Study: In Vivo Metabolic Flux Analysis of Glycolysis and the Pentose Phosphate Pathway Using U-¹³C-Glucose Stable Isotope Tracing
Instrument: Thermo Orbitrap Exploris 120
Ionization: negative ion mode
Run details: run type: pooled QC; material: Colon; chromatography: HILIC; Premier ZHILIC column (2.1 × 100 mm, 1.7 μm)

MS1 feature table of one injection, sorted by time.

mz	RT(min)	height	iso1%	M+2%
262.9500	5.54	3.7e4	-	-
304.9457	5.54	3.5e4	-	-
262.9045	5.54	3.3e4	-	-
334.8937	5.54	3.1e4	-	-
262.0567	5.55	3.1e4	-	-
305.2486	5.55	3.0e4	-	-
180.8999	5.56	2.8e5	-	-
202.0788	5.56	2.7e5	8	-
203.0867	5.56	1.9e5	-	-
246.9916	5.56	1.9e5	-	-
273.0381	5.56	1.9e5	8	-
375.0696	5.56	1.4e5	-	-
322.9939	5.56	1.3e5	-	-
207.9921	5.56	1.3e5	-	-
306.9312	5.56	1.2e5	-	-
225.0172	5.56	9.7e4	-	-
241.0024	5.56	7.5e4	-	-
259.0222	5.56	7.3e4	-	-
234.9110	5.56	4.6e4	-	-
209.0300	5.56	4.3e4	-	-
353.0726	5.56	4.2e4	-	-
244.9761	5.56	3.9e4	-	-
192.8998	5.56	3.8e4	-	-
227.0229	5.56	3.5e4	-	-
232.8947	5.56	3.5e4	-	-
243.2828	5.56	3.3e4	-	-
181.9001	5.56	3.1e4	-	-
250.9635	5.56	2.9e4	-	-
321.0049	5.57	2.5e5	9	-
201.0710	5.57	1.1e5	-	-
372.9624	5.57	8.5e4	-	-
313.0042	5.57	7.0e4	-	-
344.9760	5.57	6.0e4	-	-
324.9425	5.57	5.8e4	-	-
222.9102	5.57	5.7e4	-	-
164.9050	5.57	5.1e4	-	-
262.9863	5.57	4.8e4	-	-
245.0143	5.57	4.2e4	-	-
377.0492	5.57	4.2e4	-	-
383.0148	5.57	3.7e4	-	-
